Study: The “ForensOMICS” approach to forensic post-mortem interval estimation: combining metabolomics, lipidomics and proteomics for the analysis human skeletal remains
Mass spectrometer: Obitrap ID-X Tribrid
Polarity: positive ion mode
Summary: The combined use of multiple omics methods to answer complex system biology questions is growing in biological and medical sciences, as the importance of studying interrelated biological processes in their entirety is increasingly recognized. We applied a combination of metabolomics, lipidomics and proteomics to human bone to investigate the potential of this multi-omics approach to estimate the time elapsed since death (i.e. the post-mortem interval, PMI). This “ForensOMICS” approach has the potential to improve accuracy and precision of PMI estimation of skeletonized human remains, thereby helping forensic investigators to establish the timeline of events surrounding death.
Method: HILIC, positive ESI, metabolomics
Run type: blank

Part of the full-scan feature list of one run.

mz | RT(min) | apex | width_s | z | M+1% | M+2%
680.806 | 6.59 | 3.0e4 | 13 | - | - | -
173.461 | 6.61 | 1.4e5 | 9 | - | - | -
464.299 | 6.61 | 1.2e5 | 4 | - | - | -
597.046 | 6.61 | 1.2e5 | 18 | - | - | -
820.512 | 6.61 | 1.1e5 | 10 | - | - | -
679.434 | 6.61 | 4.4e4 | 20 | - | - | -
464.968 | 6.61 | 4.3e4 | 18 | - | - | -
635.407 | 6.61 | 4.3e4 | 5 | - | - | -
350.326 | 6.61 | 3.6e4 | 8 | - | - | -
906.698 | 6.61 | 3.6e4 | 8 | - | - | -
611.053 | 6.62 | 2.0e5 | 12 | - | - | -
538.345 | 6.62 | 1.3e5 | 43 | - | - | -
640.738 | 6.62 | 1.1e5 | 12 | - | - | -
864.537 | 6.62 | 8.7e4 | 3 | - | - | -
684.430 | 6.62 | 7.3e4 | 9 | - | - | -
585.444 | 6.62 | 6.5e4 | 16 | - | - | -
739.536 | 6.62 | 6.1e4 | 11 | - | - | -
908.064 | 6.62 | 6.0e4 | 15 | 2 | 76 | -
930.077 | 6.62 | 5.7e4 | 8 | - | - | -
430.264 | 6.62 | 5.0e4 | 25 | - | - | -
651.985 | 6.62 | 4.9e4 | 46 | - | - | -
952.091 | 6.62 | 4.7e4 | 15 | - | - | -
518.316 | 6.62 | 4.3e4 | 10 | - | - | -
584.473 | 6.62 | 4.3e4 | 6 | - | - | -
437.236 | 6.62 | 4.0e4 | 14 | - | - | -
776.988 | 6.62 | 3.9e4 | 14 | - | - | -
510.436 | 6.62 | 3.3e4 | 13 | - | - | -
723.962 | 6.62 | 3.1e4 | 7 | - | - | -
402.234 | 6.62 | 2.4e4 | 3 | - | - | -
685.565 | 6.63 | 4.3e4 | 21 | - | - | -
783.561 | 6.63 | 3.7e4 | 5 | - | - | -
828.516 | 6.63 | 3.6e4 | 23 | - | - | -
745.974 | 6.63 | 3.0e4 | 3 | - | - | -
644.458 | 6.64 | 4.6e4 | 3 | - | - | -
522.774 | 6.64 | 4.0e4 | 4 | - | - | -
591.382 | 6.64 | 3.1e4 | 7 | - | - | -
172.152 | 6.64 | 2.7e4 | 8 | - | - | -
563.431 | 6.66 | 4.8e4 | 6 | - | - | -
710.950 | 6.66 | 4.0e4 | 6 | - | - | -
701.448 | 6.67 | 3.9e4 | 3 | - | - | -
146.100 | 6.67 | 3.9e4 | 53 | - | - | -
277.191 | 6.67 | 3.2e4 | 5 | - | - | -
684.764 | 6.68 | 4.5e4 | 19 | - | - | -
607.959 | 6.68 | 4.3e4 | 12 | - | - | -
519.776 | 6.68 | 3.5e4 | 4 | - | - | -
328.233 | 6.69 | 1.8e5 | 18 | - | - | -
625.728 | 6.69 | 1.6e5 | 33 | - | - | -
284.206 | 6.69 | 1.5e5 | 14 | - | - | -
494.319 | 6.69 | 1.2e5 | 3 | - | - | -
240.180 | 6.69 | 9.6e4 | 12 | - | - | -
464.634 | 6.69 | 9.2e4 | 6 | - | - | -
582.705 | 6.69 | 8.7e4 | 8 | - | - | -
673.496 | 6.69 | 7.7e4 | 11 | - | - | -
680.478 | 6.69 | 6.9e4 | 6 | - | - | -
386.239 | 6.69 | 6.4e4 | 10 | - | - | -
837.089 | 6.69 | 6.4e4 | 13 | - | - | -
855.538 | 6.69 | 5.9e4 | 7 | - | - | -
670.424 | 6.69 | 5.5e4 | 10 | - | - | -
723.460 | 6.69 | 5.2e4 | 26 | - | - | -
784.064 | 6.69 | 5.0e4 | 16 | - | - | -
481.262 | 6.69 | 4.5e4 | 9 | - | - | -
951.588 | 6.69 | 4.4e4 | 12 | - | - | -
114.091 | 6.69 | 4.4e4 | 9 | - | - | -
716.437 | 6.69 | 4.2e4 | 16 | - | - | -
641.538 | 6.69 | 4.1e4 | 8 | - | - | -
446.260 | 6.69 | 4.1e4 | 14 | - | - | -
354.285 | 6.69 | 4.0e4 | 20 | - | - | -
973.603 | 6.69 | 3.7e4 | 4 | - | - | -
936.567 | 6.69 | 3.4e4 | 7 | - | - | -
251.000 | 6.69 | 3.0e4 | 19 | - | - | -
844.586 | 6.71 | 3.5e4 | 7 | - | - | -
717.522 | 6.72 | 7.3e4 | 6 | - | - | -
525.288 | 6.72 | 3.8e4 | 11 | - | - | -
783.562 | 6.74 | 4.7e4 | 18 | - | - | -
550.920 | 6.74 | 4.0e4 | 15 | - | - | -
688.936 | 6.74 | 3.6e4 | 5 | - | - | -
580.930 | 6.74 | 2.7e4 | 3 | - | - | -
245.160 | 6.75 | 5.6e4 | 9 | - | - | -
524.004 | 6.75 | 4.6e4 | 7 | - | - | -
584.472 | 6.75 | 2.9e4 | 13 | - | - | -
754.976 | 6.76 | 3.6e4 | 3 | - | - | -
887.608 | 6.77 | 4.4e4 | 5 | - | - | -
385.379 | 6.77 | 2.7e4 | 6 | - | - | -
472.798 | 6.78 | 1.7e5 | 2 | 1 | 33 | -
687.639 | 6.78 | 1.3e5 | 2 | - | - | -
410.788 | 6.78 | 1.2e5 | 6 | - | - | -
488.822 | 6.78 | 1.1e5 | 3 | - | - | -
487.811 | 6.78 | 9.9e4 | 3 | - | - | -
568.716 | 6.78 | 9.6e4 | 2 | - | - | -
588.722 | 6.78 | 9.3e4 | 7 | - | - | -
496.815 | 6.78 | 9.2e4 | 4 | - | - | -
306.892 | 6.78 | 8.7e4 | 4 | - | - | -
493.817 | 6.78 | 7.6e4 | 5 | - | - | -
510.826 | 6.78 | 5.8e4 | 9 | - | - | -
445.790 | 6.78 | 5.2e4 | 9 | - | - | -
665.796 | 6.78 | 5.0e4 | 14 | - | - | -
624.957 | 6.78 | 4.1e4 | 19 | - | - | -
141.958 | 6.78 | 4.1e4 | 11 | - | - | -
141.983 | 6.78 | 3.9e4 | 4 | - | - | -
392.749 | 6.78 | 3.2e4 | 11 | - | - | -
